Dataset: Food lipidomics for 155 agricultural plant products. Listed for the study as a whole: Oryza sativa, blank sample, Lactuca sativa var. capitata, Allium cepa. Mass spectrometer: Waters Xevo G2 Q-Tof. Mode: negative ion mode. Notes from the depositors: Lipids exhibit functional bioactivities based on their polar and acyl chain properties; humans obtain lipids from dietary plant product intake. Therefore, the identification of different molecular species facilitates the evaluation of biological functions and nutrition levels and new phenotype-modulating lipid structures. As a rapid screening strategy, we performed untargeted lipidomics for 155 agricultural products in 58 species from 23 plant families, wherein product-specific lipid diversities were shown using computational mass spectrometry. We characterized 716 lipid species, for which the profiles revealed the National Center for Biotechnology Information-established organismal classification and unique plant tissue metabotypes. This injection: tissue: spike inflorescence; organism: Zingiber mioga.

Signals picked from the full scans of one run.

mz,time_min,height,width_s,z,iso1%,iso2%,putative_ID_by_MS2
931.430,3.55,1.7e3,5,-,-,-,
822.530,3.62,1.6e4,7,1,60,15,PC 36:6; C44H76NO8P [M+HCOO]-
743.487,3.64,2.5e4,5,1,51,13,PG 34:3; C40H73O10P [M-H]-
707.467,3.66,4.5e3,6,1,37,-,
740.526,3.66,3.1e3,3,-,-,-,
769.504,3.66,1.8e3,5,1,67,-,
789.515,3.68,1.6e3,6,1,46,-,
817.516,3.70,1.5e4,5,1,46,22,
932.490,3.70,1.3e3,4,-,-,-,
833.520,3.71,1.2e5,6,1,50,16,PI 34:2; C43H79O13P [M-H]-
983.594,3.71,9.5e3,7,1,68,22,
934.447,3.71,1.4e3,5,-,-,-,
937.595,3.71,1.3e3,4,-,-,-,
843.530,3.74,2.6e3,7,-,-,-,
798.531,3.74,2.0e3,9,1,39,32,
317.215,3.75,1.5e3,17,-,-,-,
859.539,3.77,5.5e3,4,1,41,29,
810.507,3.77,1.7e3,9,-,-,-,
999.660,3.77,1.2e3,8,-,-,-,
819.528,3.79,6.4e4,5,1,54,17,
1600.082,3.79,1.9e3,5,-,-,-,
837.521,3.79,1.8e3,8,-,-,-,
824.546,3.81,4.5e4,7,1,48,17,PC 36:5; C44H78NO8P [M+HCOO]-
745.504,3.81,3.9e4,6,1,41,12,PG 34:2; C40H75O10P [M-H]-
453.396,3.81,3.9e3,5,-,-,-,
793.513,3.81,3.0e3,5,1,38,-,
764.523,3.81,2.6e3,7,-,-,-,
774.528,3.81,1.6e3,12,-,-,-,
786.527,3.81,1.2e3,11,-,-,-,
683.468,3.83,5.4e3,7,1,45,15,
765.521,3.83,4.6e3,5,1,41,-,
959.595,3.87,3.5e4,6,1,55,20,
709.480,3.87,7.0e3,7,1,49,-,*OCC(COP(=O)(O)OC)O* with * = 2 chains; 36:4 in total; C40H71O8P [M-H]-
976.584,3.87,3.0e3,6,-,-,-,
914.591,3.87,2.4e3,4,-,-,-,
792.539,3.87,1.5e3,4,-,-,-,
847.541,3.87,1.4e3,6,1,51,-,
985.611,3.90,2.1e4,4,1,60,-,
939.601,3.90,3.1e3,4,-,-,-,
988.626,3.90,1.4e3,4,-,-,-,
